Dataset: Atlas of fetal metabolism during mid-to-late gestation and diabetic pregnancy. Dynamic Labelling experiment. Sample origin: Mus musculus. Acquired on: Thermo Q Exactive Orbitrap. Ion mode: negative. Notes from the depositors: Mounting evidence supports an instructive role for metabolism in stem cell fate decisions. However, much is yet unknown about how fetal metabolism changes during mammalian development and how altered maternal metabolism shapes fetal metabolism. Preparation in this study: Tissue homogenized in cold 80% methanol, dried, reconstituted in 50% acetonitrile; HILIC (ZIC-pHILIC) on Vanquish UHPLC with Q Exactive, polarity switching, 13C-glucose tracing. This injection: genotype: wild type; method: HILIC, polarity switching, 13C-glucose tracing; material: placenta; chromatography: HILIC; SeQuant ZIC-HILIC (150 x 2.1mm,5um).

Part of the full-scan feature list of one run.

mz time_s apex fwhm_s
293.996 390 4.6e4 12
233.923 390 4.3e4 13
244.022 390 4.3e4 12
112.984 390 4.0e4 174
136.862 390 3.5e4 21
184.081 390 3.4e4 16
197.092 390 3.2e4 15
362.025 390 2.7e4 13
297.242 390 2.6e4 52
298.023 390 2.6e4 18
377.156 390 2.6e4 12
273.120 390 2.5e4 16
281.150 390 2.0e4 16
269.211 390 1.8e4 136
307.114 390 1.8e4 12
187.091 393 1.7e5 19
275.053 393 1.5e5 32
214.994 393 9.8e4 13
363.022 393 9.7e4 16
381.083 393 7.0e4 19
277.050 393 5.3e4 23
144.005 393 3.7e4 23
94.992 393 3.1e4 152
168.057 393 1.5e4 24
154.946 396 1.5e5 20
97.003 396 1.4e5 19
368.123 396 9.7e4 13
372.969 399 1.0e5 26
320.091 399 9.9e4 16
390.980 399 7.3e4 26
239.114 399 7.3e4 13
154.958 399 1.8e4 19
160.060 402 1.9e5 17
250.092 402 1.6e5 13
239.076 402 1.5e5 26
191.066 402 1.5e5 20
256.113 402 1.0e5 17
185.011 402 9.6e4 13
162.067 402 9.5e4 17
211.082 402 8.4e4 23
132.056 402 7.9e4 16
161.008 402 7.4e4 56
300.001 402 7.3e4 17
194.905 402 6.7e4 19
421.027 402 6.7e4 19
176.008 402 5.5e4 17
116.927 402 5.0e4 29
343.049 402 4.1e4 16
313.003 402 3.9e4 29
236.076 402 3.8e4 46
378.104 402 3.6e4 20
198.999 402 3.3e4 153
332.145 402 2.9e4 19
304.134 406 1.9e5 19
498.108 406 1.9e5 13
599.192 406 1.7e5 13
292.067 406 1.4e5 17
306.099 406 1.3e5 16
210.037 406 1.3e5 16
308.112 406 1.2e5 19
310.077 406 1.2e5 13
518.133 406 1.1e5 13
329.137 406 9.8e4 16
98.060 406 8.8e4 13
489.051 406 7.9e4 13
411.075 406 7.3e4 16
307.094 406 7.0e4 13
265.147 406 6.9e4 44
312.119 406 6.2e4 16
572.078 406 6.1e4 26
366.056 406 6.1e4 23
200.053 406 5.8e4 16
358.134 406 5.7e4 13
228.048 406 5.5e4 13
158.042 406 5.4e4 13
301.123 406 4.3e4 16
136.990 406 3.7e4 29
277.183 406 3.7e4 29
229.071 406 3.5e4 41
164.954 406 2.9e4 162
169.010 406 2.8e4 13
376.004 409 1.9e5 13
502.166 409 1.8e5 16
442.123 409 1.8e5 13
395.011 409 1.6e5 16
403.554 409 1.4e5 16
189.087 409 1.2e5 23
274.176 409 1.0e5 19
495.150 409 8.4e4 16
100.039 409 8.3e4 23
526.105 409 7.9e4 16
517.175 409 4.1e4 26
126.054 409 3.1e4 26
291.199 409 2.7e4 23
158.125 409 2.4e4 165
228.063 412 1.9e5 19
808.116 412 9.9e4 16
159.028 412 7.9e4 13
146.044 412 7.2e4 19
394.078 412 5.3e4 22
479.086 412 5.1e4 13
125.023 412 4.1e4 26
357.140 412 3.9e4 26
96.983 412 2.5e4 29
353.088 415 1.7e5 13
361.006 415 1.7e5 26
565.199 415 1.7e5 16
136.050 415 1.5e5 16
433.144 415 1.4e5 16
206.029 415 1.2e5 87
359.108 415 1.1e5 16
289.049 415 9.7e4 23
367.026 415 8.3e4 19
267.071 415 8.2e4 13
218.077 415 7.8e4 16
259.104 415 7.6e4 13
300.120 415 6.0e4 23
215.055 415 6.0e4 44
89.041 415 5.8e4 16
360.010 415 4.8e4 23
426.129 415 4.5e4 22
90.017 415 4.0e4 32
86.031 415 3.7e4 44
166.060 415 2.9e4 23
277.058 418 2.0e5 12
223.049 418 1.9e5 19
185.075 418 1.9e5 19
328.115 418 1.7e5 15
245.077 418 1.4e5 12
456.085 418 1.3e5 18
218.042 418 1.3e5 19
217.118 418 1.1e5 15
143.034 418 1.1e5 31
553.187 418 1.0e5 12
192.987 418 1.0e5 18
256.049 418 9.8e4 28
105.036 418 9.0e4 37
114.026 418 8.7e4 34
316.115 418 8.6e4 12
331.126 418 7.3e4 21
167.064 418 7.1e4 34
179.996 418 6.8e4 16
336.167 418 6.6e4 16
189.076 418 6.3e4 16
180.058 418 6.2e4 16
159.065 418 6.2e4 22
115.030 418 6.1e4 28
258.028 418 6.1e4 16
220.049 418 5.9e4 19
403.098 418 5.6e4 41
181.061 418 5.2e4 13
341.149 418 4.8e4 22
213.016 418 4.8e4 21
352.092 418 4.7e4 12
430.134 418 3.7e4 16
182.065 418 3.5e4 12
436.157 418 3.4e4 12
436.111 422 2.0e5 18
364.091 422 1.3e5 18
397.078 422 1.2e5 25
637.192 422 9.8e4 18
378.149 422 9.1e4 12
125.000 422 8.5e4 22
378.083 422 5.6e4 16
382.077 422 4.3e4 31
102.026 422 4.3e4 41
103.997 422 3.6e4 82
310.090 425 1.7e5 15
298.023 425 1.6e5 12
385.088 425 1.6e5 21
78.957 425 1.5e5 22
299.100 425 1.2e5 25
302.100 425 9.8e4 22
123.995 425 9.4e4 25
216.050 425 9.2e4 25
96.976 425 8.7e4 382
300.084 425 6.1e4 21
149.054 425 5.0e4 21
152.042 425 4.9e4 18
755.132 428 1.4e5 18
881.167 428 1.3e5 15
380.090 428 9.2e4 18
167.010 428 8.0e4 15
254.033 428 7.5e4 28
376.031 428 7.3e4 12
93.971 428 6.3e4 15
632.114 428 5.0e4 15
886.203 428 4.9e4 15
89.036 428 4.2e4 12
78.957 431 2.0e5 25
505.105 431 1.9e5 18
999.107 431 1.4e5 15
123.992 431 1.3e5 18
163.998 431 1.3e5 18
81.952 431 1.2e5 15
131.033 431 9.6e4 41
428.107 431 8.0e4 18
294.021 431 5.2e4 15
95.012 431 4.0e4 27
110.023 431 3.3e4 89
